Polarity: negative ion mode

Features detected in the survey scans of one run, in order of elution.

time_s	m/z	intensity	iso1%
941	202.860	1.9e1	-
942	685.484	4.0e1	-
942	174.865	3.3e1	-
942	965.801	4.0e1	-
942	681.454	3.6e1	-
942	712.512	2.0e1	-
942	699.521	1.7e1	-
942	198.868	1.7e1	-
942	568.946	1.0e1	-
943	709.466	4.0e1	-
943	711.476	2.3e1	-
943	338.761	1.2e1	-
943	114.936	3.9e1	-
943	805.601	3.3e1	-
943	276.789	2.3e1	-
944	176.861	1.7e1	-
944	169.873	1.4e1	-
944	655.493	7.1e0	-
945	134.894	2.7e1	-
945	817.526	1.0e1	-
945	102.937	2.6e1	-
945	713.497	2.0e1	-
945	141.928	1.4e1	-
945	981.816	1.3e1	-
945	902.673	1.2e1	-
946	198.867	1.7e1	-
946	183.858	1.5e1	-
946	952.771	1.0e1	-
947	966.796	3.1e1	-
947	714.170	1.8e1	-
947	485.289	4.7e1	-
947	699.497	2.4e1	-
948	687.500	1.6e1	-
948	714.183	1.6e1	-
948	628.437	3.1e1	-
948	222.840	1.9e1	-
949	709.466	4.3e1	-
949	805.622	3.7e1	58
949	959.570	1.6e1	-
949	613.411	3.1e1	-
949	1133.836	2.9e1	-
949	572.430	2.3e1	-
949	283.779	1.7e1	-
950	184.862	3.0e1	-
950	293.177	2.8e1	-
950	429.084	2.2e1	-
950	403.162	2.1e1	-
950	1106.848	1.8e1	-
950	551.081	1.6e1	-
950	485.282	4.9e1	-
950	708.479	2.6e1	-
950	915.667	2.1e1	-
950	1002.266	1.4e1	-
951	118.931	3.1e1	-
951	641.399	3.0e1	-
951	789.494	1.1e1	-
952	451.334	5.1e1	-
952	697.481	2.8e1	-
952	405.165	1.7e1	-
952	903.678	8.1e0	-
952	125.929	5.2e1	-
952	201.858	3.9e1	-
952	681.445	3.8e1	-
952	410.274	2.8e1	-
952	176.861	1.4e1	-
952	136.892	1.1e1	-
953	741.451	4.3e1	-
953	979.778	3.6e1	-
953	169.875	1.0e1	-
953	805.608	4.1e1	-
954	395.265	3.3e1	-
954	145.926	1.2e1	-
954	711.488	2.1e1	-
954	1002.251	1.6e1	-
955	216.852	4.1e1	-
955	198.862	1.4e1	-
955	1119.861	5.7e1	-
955	197.854	2.3e1	-
956	141.926	1.4e1	-
956	668.474	7.1e0	-
956	216.857	4.7e1	-
956	637.155	2.0e1	-
957	465.335	5.0e1	-
957	274.790	2.8e1	-
957	925.226	2.7e1	81
957	572.429	2.3e1	-
958	293.179	2.9e1	-
958	713.181	2.8e1	-
958	1106.832	2.0e1	-
958	481.336	1.4e1	-
958	429.173	1.3e1	-
958	667.466	8.1e0	-
959	485.287	4.6e1	-
959	789.516	2.5e1	-
959	807.623	1.6e1	-
959	655.406	1.5e1	-
959	685.494	3.8e1	-
959	980.776	3.1e1	-
959	1121.874	2.1e1	-
959	374.709	1.4e1	-
960	134.894	2.7e1	-
960	816.483	1.6e1	-
960	455.347	9.1e0	-
960	741.470	3.0e1	-
960	952.767	2.2e1	-
960	142.940	1.4e1	-
960	637.158	1.2e1	-
961	184.863	3.5e1	-
961	222.845	2.3e1	-
962	144.923	5.0e1	-
962	628.440	1.8e1	-
962	272.789	1.0e1	-
962	681.454	4.0e1	-
962	466.334	2.1e1	-
962	169.877	1.1e1	-
963	198.862	2.9e1	-
963	118.935	2.4e1	-
963	283.783	2.0e1	-
963	197.862	1.8e1	-
963	743.489	1.6e1	-
963	917.696	1.5e1	-
963	201.860	4.5e1	-
963	806.622	3.3e1	-
963	815.477	2.3e1	-
964	102.936	2.5e1	-
964	701.528	2.0e1	-
964	452.336	1.8e1	-
965	980.791	3.4e1	-
965	709.481	2.8e1	-
965	915.668	2.8e1	-
965	805.617	5.0e1	-
965	1133.846	4.3e1	-
965	1106.856	2.3e1	-
965	714.178	1.7e1	-
966	485.282	4.6e1	36
966	174.864	2.1e1	-
966	982.794	9.1e0	-
966	807.621	2.4e1	-
967	101.931	5.8e1	-
967	1120.838	4.5e1	-
967	686.486	1.5e1	-
967	136.897	1.5e1	-
967	1090.808	1.1e1	-
967	272.790	1.8e1	-
968	293.185	2.8e1	-
968	437.343	2.6e1	-
968	141.926	1.1e1	-
968	805.624	5.5e1	-
968	327.255	4.6e1	-
968	114.934	3.0e1	-
968	169.883	1.1e1	-
969	979.776	5.0e1	-
969	216.854	4.4e1	-
970	685.472	3.2e1	-
970	234.817	1.5e1	-
970	1048.738	8.1e0	-
970	572.420	3.5e1	-
970	967.784	2.3e1	-
970	145.927	1.3e1	-
970	109.939	7.1e0	-
971	709.463	3.0e1	-
971	102.938	1.8e1	-
971	573.432	1.4e1	-
971	805.611	4.4e1	-
971	697.498	3.4e1	-
972	1119.868	6.2e1	-
972	113.927	5.6e1	-
972	293.177	3.1e1	-
972	759.599	2.1e1	-
972	453.342	1.9e1	-
972	725.544	1.6e1	-
972	284.784	1.0e1	-
973	395.268	3.6e1	-
973	917.674	1.8e1	-
973	1131.867	1.4e1	-
973	929.676	1.3e1	-
973	789.199	1.1e1	-
973	452.337	2.6e1	-
974	125.929	4.0e1	-
974	134.895	3.7e1	-
974	101.933	6.1e1	-
974	713.180	2.7e1	-
974	118.928	2.1e1	-
974	1253.869	1.0e1	-
975	980.774	4.3e1	-
975	118.932	1.9e1	-
975	705.457	1.3e1	-
975	184.863	3.8e1	-
975	114.937	2.6e1	-
975	759.627	2.0e1	-
976	714.175	1.3e1	-
976	1701.170	1.2e1	-
976	656.515	5.8e1	-
976	760.626	1.7e1	-
976	1090.831	1.1e1	-
976	1147.827	1.1e1	-
976	997.762	8.1e0	-
977	645.524	8.1e0	-
977	437.329	1.8e1	-
977	1048.772	1.3e1	-
978	806.620	4.4e1	-
978	144.923	4.3e1	-
978	452.332	3.1e1	-
978	466.342	3.0e1	-
978	102.933	2.0e1	-
979	925.202	3.1e1	-
979	691.539	1.7e1	-
979	145.926	1.0e1	-
979	1211.897	9.0e0	-
979	656.502	4.4e1	-
979	1134.871	4.3e1	-
979	686.500	2.7e1	-
979	981.802	2.1e1	-
979	953.768	8.7e0	-
980	453.334	3.9e1	-
980	1106.851	3.6e1	-
981	144.926	6.1e1	-
981	805.614	5.3e1	-
981	445.080	2.7e1	-
981	1011.812	9.1e0	-
981	160.913	8.9e0	-
981	1210.890	1.5e1	-
981	774.181	1.2e1	-
981	710.475	1.0e1	-
982	627.433	6.2e1	-
982	625.261	5.2e1	-
982	688.258	2.6e1	-
982	651.235	2.6e1	-
982	687.122	8.8e0	-
982	168.993	8.1e0	-
982	673.254	6.2e1	-
982	685.241	6.0e1	-
982	671.253	5.5e1	-
982	655.498	5.1e1	-
982	621.258	4.2e1	-
982	628.445	3.4e1	51
982	670.485	1.5e1	-
984	686.499	5.7e1	-
984	1133.840	5.0e1	-
984	980.769	4.6e1	-
984	481.323	4.2e1	-
984	759.611	2.2e1	-
984	1133.860	5.9e1	-
984	952.764	2.4e1	-
985	118.928	1.5e1	-
985	197.860	1.4e1	-
985	801.418	4.6e1	-
985	783.421	3.2e1	-
985	102.935	2.2e1	-
985	832.618	1.4e1	-
985	543.437	1.4e1	-
986	915.656	2.8e1	-
986	807.612	2.5e1	-
986	466.343	2.3e1	-
986	183.861	7.1e0	-
987	901.682	5.0e1	-
987	485.284	4.6e1	-
987	706.484	2.5e1	-
987	1143.839	1.3e1	-
987	1196.861	1.1e1	-
987	953.769	1.1e1	-
988	134.898	3.4e1	-
988	197.855	1.0e1	-
988	496.316	4.0e1	-
988	437.339	3.1e1	-
988	982.761	1.5e1	-
988	1033.753	1.4e1	-
988	482.342	1.4e1	-
988	1283.947	1.1e1	-
988	102.950	9.7e0	-
988	1159.838	9.1e0	-
989	201.856	3.4e1	-
989	136.894	1.7e1	-
989	118.930	1.6e1	-
990	293.178	3.4e1	-
990	845.595	4.8e1	-
990	915.672	2.9e1	-
990	952.761	2.8e1	-
990	1104.817	1.1e1	-
991	395.264	3.1e1	-
991	708.467	1.2e1	-
991	518.953	8.8e0	-
991	575.438	5.8e1	-
991	951.784	3.5e1	-
991	903.679	3.2e1	-
991	1281.927	2.6e1	-
991	222.845	2.1e1	-
991	657.394	1.8e1	-
991	1175.827	1.5e1	-
992	201.860	2.7e1	-
992	453.333	2.2e1	-
992	759.616	1.9e1	-
992	1195.887	1.2e1	-
992	909.663	6.1e0	-
992	925.213	3.0e1	-
992	964.748	1.2e1	-
992	1092.855	9.1e0	-
993	134.895	3.9e1	-
993	466.335	2.8e1	-
993	485.280	4.4e1	-
993	125.931	3.7e1	-
993	1146.861	2.2e1	-
993	889.668	1.8e1	-
993	1301.906	1.5e1	-
994	614.462	5.2e1	-
994	740.327	3.8e1	-
994	523.338	3.1e1	-
994	615.476	2.0e1	-
994	182.991	1.7e1	-
994	160.914	1.0e1	-
995	871.639	1.5e1	-
995	144.928	2.7e1	-
995	1108.869	1.8e1	-
995	1176.823	1.4e1	-
995	919.684	1.3e1	-
995	222.842	1.2e1	-
996	888.676	4.5e1	-
996	1135.857	3.9e1	-
996	952.777	3.6e1	51
996	846.605	3.3e1	-
996	847.628	1.9e1	-
996	1123.825	1.8e1	-
996	1156.848	1.8e1	-
996	707.457	1.7e1	-
996	963.755	1.3e1	-
996	657.404	2.9e1	-
996	995.775	1.1e1	-
996	534.239	8.2e0	-
997	293.182	3.9e1	-
997	1209.866	2.5e1	-
997	1161.846	2.5e1	65
997	118.928	1.8e1	-
997	714.160	1.7e1	-
997	571.382	1.4e1	-
997	715.170	1.4e1	-
997	1144.842	1.2e1	-
997	144.925	3.1e1	-
997	1102.827	2.2e1	-
997	1048.796	2.0e1	-
998	114.937	2.7e1	-
998	549.459	1.9e1	-
998	658.400	1.0e1	-
999	466.333	3.1e1	-
999	449.329	1.6e1	-
999	1092.837	1.6e1	-
1000	627.437	2.4e1	-
1000	641.427	2.3e1	-
1000	1338.970	1.6e1	-
1000	1172.808	1.3e1	-
1000	967.783	4.3e1	-
1000	437.331	2.6e1	-
1000	929.688	2.0e1	-
1000	1267.921	1.9e1	-
1000	699.492	1.8e1	-
1000	1007.739	1.6e1	-
1001	575.431	3.3e1	-
1001	1147.875	3.2e1	-
1001	715.505	2.2e1	-
1001	1282.945	1.9e1	-
1001	201.857	1.7e1	-
1001	1159.844	1.3e1	-
1001	915.687	2.9e1	80
1001	263.164	1.3e1	-
1002	997.765	2.1e1	-
1002	1146.838	1.4e1	-
1002	1167.856	1.1e1	-
1002	216.858	1.0e1	-
1002	199.857	4.3e1	-
1002	655.493	2.4e1	-
1002	832.618	2.2e1	-
1002	1309.929	1.9e1	-
1002	1700.212	1.4e1	-
1002	998.784	1.1e1	-
1003	669.492	3.8e1	-
1003	831.627	3.5e1	-
1003	293.177	3.3e1	-
1003	169.878	1.8e1	-
1003	1283.944	1.8e1	-
1003	325.189	2.5e1	-
1003	1049.775	2.5e1	-
1003	993.794	1.8e1	-
1003	1099.801	1.8e1	-
1003	725.527	1.3e1	-
1003	695.515	9.1e0	-
1004	1209.869	3.9e1	-
1004	1101.818	3.8e1	-
1004	1145.854	2.9e1	-
1004	873.664	2.9e1	-
1004	909.721	1.9e1	-
1004	911.680	1.1e1	-
1004	697.495	5.3e1	-
1004	713.173	2.6e1	-
1004	833.646	1.6e1	-
1005	1048.755	2.2e1	-
1005	1352.983	2.4e1	-
1005	1035.754	1.9e1	-
1005	808.622	1.5e1	-
1006	967.797	4.6e1	-
1006	847.649	2.2e1	-
1006	1224.871	1.8e1	-
